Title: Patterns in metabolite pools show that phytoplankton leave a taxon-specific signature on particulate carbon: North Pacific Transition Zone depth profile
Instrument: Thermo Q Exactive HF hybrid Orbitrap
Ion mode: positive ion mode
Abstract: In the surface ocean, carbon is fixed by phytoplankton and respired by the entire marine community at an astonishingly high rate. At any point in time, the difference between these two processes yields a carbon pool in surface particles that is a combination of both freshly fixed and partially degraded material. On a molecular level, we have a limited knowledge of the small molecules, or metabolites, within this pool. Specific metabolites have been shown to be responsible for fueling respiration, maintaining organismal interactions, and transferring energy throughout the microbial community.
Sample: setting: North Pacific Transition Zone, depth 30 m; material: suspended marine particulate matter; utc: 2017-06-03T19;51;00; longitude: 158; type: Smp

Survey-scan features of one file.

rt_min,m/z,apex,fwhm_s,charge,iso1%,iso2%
8.17,176.128,1.4e7,17,1,8,-
8.17,84.081,9.7e5,29,-,-,-
8.17,301.139,7.4e5,16,-,-,-
8.17,312.041,5.8e5,68,-,-,-
8.20,61.040,1.2e6,56,-,-,-
8.21,112.051,4.0e6,13,1,4,-
8.21,244.093,2.2e6,12,1,12,-
8.21,455.181,1.2e6,13,1,19,-
8.24,158.081,9.1e5,13,1,8,-
8.26,148.097,9.0e6,33,1,7,-
8.26,175.108,2.7e6,13,1,9,2
8.27,144.079,4.8e5,15,-,-,-
8.29,143.082,7.6e7,15,1,7,-
8.29,97.076,4.4e6,15,1,6,-
8.29,122.081,3.4e6,12,1,5,-
8.29,333.169,1.1e6,11,1,11,5
8.32,160.133,5.2e5,15,-,-,-
8.38,152.057,3.8e7,13,1,5,-
8.38,104.071,1.0e7,20,1,4,-
8.38,171.113,5.1e6,118,-,-,-
8.38,176.092,1.6e6,13,1,8,-
8.38,213.109,8.5e5,15,1,10,7
8.38,178.107,8.0e5,20,-,-,-
8.38,153.054,7.4e5,12,1,6,-
8.38,363.144,7.0e5,12,-,-,-
8.39,209.084,1.1e6,17,1,16,5
8.41,303.106,6.8e5,10,1,10,-
8.41,135.030,5.1e5,12,-,-,-
8.42,162.112,5.3e7,17,-,-,-
8.42,174.039,1.4e6,12,1,6,-
8.42,627.187,7.5e5,8,1,23,-
8.47,163.116,3.9e6,17,-,-,-
8.47,445.165,8.2e5,15,1,16,-
8.47,221.084,7.0e5,17,-,-,-
8.48,285.144,7.2e6,14,1,14,-
8.48,241.030,3.8e6,13,1,9,34
8.48,145.050,1.4e6,14,-,-,-
8.51,144.102,9.2e5,17,-,-,-
8.51,106.087,5.7e5,18,-,-,-
8.52,114.092,5.1e5,154,-,-,-
8.54,168.069,6.6e6,13,-,-,-
8.55,121.032,3.1e8,14,1,4,5
8.55,122.032,2.4e6,14,-,-,-
8.55,353.936,1.5e6,67,-,-,-
8.57,139.050,5.6e5,11,-,-,-
8.57,61.011,4.7e5,13,-,-,-
8.61,236.149,2.7e7,19,1,10,1
8.61,72.081,2.4e6,20,1,4,-
8.63,165.058,1.5e7,16,1,7,4
8.63,147.047,1.4e6,14,1,7,-
8.64,140.038,1.0e6,24,-,-,-
8.69,180.102,2.6e7,15,1,11,-
8.69,160.097,2.3e7,15,1,8,1
8.69,126.137,9.0e5,19,1,8,-
8.71,144.079,5.3e5,14,-,-,-
8.72,171.076,2.2e6,18,1,8,-
8.74,143.082,7.2e7,15,1,7,-
8.74,166.086,1.1e7,14,1,10,-
8.74,84.081,1.1e6,55,-,-,-
8.77,130.086,1.2e6,13,1,8,-
8.78,175.108,2.0e6,10,1,8,-
8.78,158.081,6.7e5,10,1,9,-
8.90,154.134,1.1e6,15,1,8,-
8.90,146.081,8.4e5,51,-,-,-
8.92,198.124,5.1e6,15,1,9,1
8.95,114.987,4.7e5,14,-,-,-
8.97,155.011,6.3e5,9,-,-,-
8.98,178.107,1.2e6,17,-,-,-
8.98,156.079,1.0e6,15,-,-,-
9.01,116.985,4.8e5,19,-,-,-
9.07,155.081,1.5e8,15,1,8,-
9.07,110.084,6.9e5,15,-,-,-
9.08,109.076,1.1e6,18,-,-,-
9.10,102.128,3.2e6,169,1,7,-
9.11,116.071,7.6e7,16,1,6,-
9.11,70.066,6.1e6,16,1,4,-
9.11,327.158,2.2e6,16,-,-,-
9.11,122.108,1.6e6,16,-,-,-
9.14,141.031,9.3e6,11,1,3,1
9.14,123.115,6.3e6,16,1,6,-
9.14,256.095,8.9e5,10,1,9,-
9.14,113.000,8.1e5,11,-,-,-
9.14,196.097,7.2e5,16,1,10,-
9.21,366.051,8.1e5,16,1,10,-
9.28,143.082,5.2e6,17,1,7,-
9.28,198.089,2.6e6,22,1,6,-
9.34,233.915,2.2e6,14,1,5,89
9.36,144.982,1.1e7,20,1,4,46
9.36,104.071,2.7e6,22,1,4,-
9.40,312.041,4.7e5,31,-,-,-
9.42,353.936,1.6e6,18,1,5,44
9.42,126.066,8.0e5,33,-,-,-
9.43,152.071,1.0e7,18,1,9,-
9.49,70.066,3.1e6,9,1,5,-
9.49,234.077,2.0e6,31,-,-,-
9.49,423.183,1.1e6,24,1,18,-
9.49,139.050,9.5e5,12,1,7,-
9.49,445.165,6.1e5,19,1,15,-
9.51,116.071,4.3e7,8,1,6,-
9.51,327.158,2.7e6,9,1,13,5
9.51,190.144,1.2e6,13,1,11,-
9.51,366.051,6.6e5,8,1,11,-
9.52,123.115,3.2e6,9,1,6,-
9.52,122.109,7.5e5,8,-,-,-
9.53,132.102,2.9e8,26,1,7,-
9.53,133.099,1.1e6,25,1,5,-
9.59,250.988,3.8e6,129,-,-,-
9.59,273.148,1.3e6,24,1,10,6
9.59,61.040,9.9e5,43,-,-,-
9.59,151.042,5.2e5,26,-,-,-
9.59,268.014,4.7e5,129,-,-,-
9.61,212.095,7.2e7,59,1,7,1
9.61,160.097,1.8e6,14,1,9,-
9.61,303.155,1.8e6,20,1,15,-
9.61,190.107,8.6e5,16,-,-,-
9.61,176.128,6.2e5,12,1,9,-
9.62,161.063,3.4e6,14,1,8,5
9.62,194.118,5.9e5,156,-,-,-
9.64,148.106,5.4e5,5,-,-,-
9.65,214.091,3.6e6,146,1,8,-
9.67,148.043,5.5e5,15,-,-,-
9.68,246.097,2.1e6,15,1,12,-
9.70,166.086,1.1e7,20,1,9,-
9.74,84.081,8.6e5,75,-,-,-
9.74,178.123,4.8e5,34,-,-,-
9.76,135.453,6.3e5,4,-,-,-
9.77,76.076,1.1e6,7,-,-,-
9.77,62.019,5.9e5,11,-,-,-
9.77,61.011,5.2e5,4,-,-,-
9.79,63.027,3.0e6,7,-,-,-
9.80,135.130,6.8e5,4,-,-,-
9.80,189.123,6.3e5,12,-,-,-
9.86,123.044,5.4e5,21,-,-,-
9.88,136.076,1.1e6,25,-,-,-
9.89,146.118,4.8e7,9,1,8,-
9.89,182.081,4.3e6,24,1,8,-
9.89,165.055,7.7e5,21,-,-,-
9.91,182.060,3.1e6,10,1,5,7
9.91,61.040,5.1e5,12,-,-,-
9.95,76.076,1.0e6,59,-,-,-
9.95,225.090,8.1e5,15,-,-,-
9.95,84.064,5.3e5,151,-,-,-
9.96,148.106,2.5e6,35,1,12,-
9.99,98.985,1.1e6,9,-,-,-
9.99,271.129,5.9e5,14,-,-,-
9.99,165.133,5.9e5,37,-,-,-
10.01,193.089,4.1e6,9,1,10,5
10.01,155.011,2.7e6,9,-,-,-
10.01,131.070,1.1e6,11,-,-,-
10.01,140.011,5.9e5,9,-,-,-
10.01,184.108,5.5e5,9,-,-,-
10.04,144.066,5.1e5,9,-,-,-
10.04,172.037,5.1e5,8,-,-,-
10.05,134.931,6.0e5,9,-,-,-
10.07,162.113,4.1e7,16,1,8,-
10.07,63.027,4.1e6,9,-,-,-
10.07,135.453,1.3e6,10,-,-,-
10.07,62.019,7.4e5,10,-,-,-
10.07,61.011,6.7e5,12,-,-,-
10.07,73.029,6.3e5,10,-,-,-
10.08,135.047,1.1e9,13,1,6,5
10.08,179.074,1.1e7,11,1,8,5
10.08,134.643,1.4e6,13,-,-,-
10.08,120.024,5.3e5,12,-,-,-
10.10,136.047,8.5e6,12,-,-,-
10.10,160.133,2.3e6,9,1,7,-
10.10,114.055,6.3e5,14,-,-,-
10.14,146.118,1.0e8,10,1,7,-
10.14,209.092,9.1e6,10,1,13,-
10.14,135.454,5.8e5,5,-,-,-
10.16,83.061,1.1e7,620,-,-,-
10.16,144.102,7.0e5,11,-,-,-
10.17,129.066,1.1e8,9,1,6,-
10.17,100.040,1.3e6,8,-,-,-
10.17,130.063,7.7e5,9,-,-,-
10.19,303.155,2.1e6,12,1,13,-
10.19,359.181,5.3e5,13,1,17,-
10.20,84.064,5.4e5,28,-,-,-
10.22,88.113,6.7e6,33,-,-,-
10.25,236.149,7.2e7,8,1,11,1
10.26,62.061,2.4e6,42,-,-,-
10.34,212.095,7.4e7,24,1,7,5
10.34,246.097,1.7e7,11,1,10,1
10.34,104.071,2.7e6,10,1,5,-
10.39,195.077,2.5e7,9,1,10,1
10.39,151.042,1.7e6,8,1,6,5
10.39,170.048,1.1e6,9,1,4,5
10.39,149.071,7.4e5,8,1,8,-
10.40,101.071,5.1e5,7,-,-,-
10.42,165.058,1.1e6,9,1,7,5
10.42,255.108,5.6e5,10,1,11,-
10.43,272.134,1.7e6,9,1,10,2
10.45,149.063,4.0e6,8,1,7,5
10.45,159.077,1.2e6,8,1,7,-
10.45,87.045,8.7e5,7,1,5,-
10.46,129.066,8.4e5,15,-,-,-
10.48,163.079,1.8e6,8,1,9,5
10.48,170.058,1.3e6,11,1,5,-
10.54,134.081,3.5e7,8,1,6,1
10.54,116.071,6.3e5,7,1,8,-
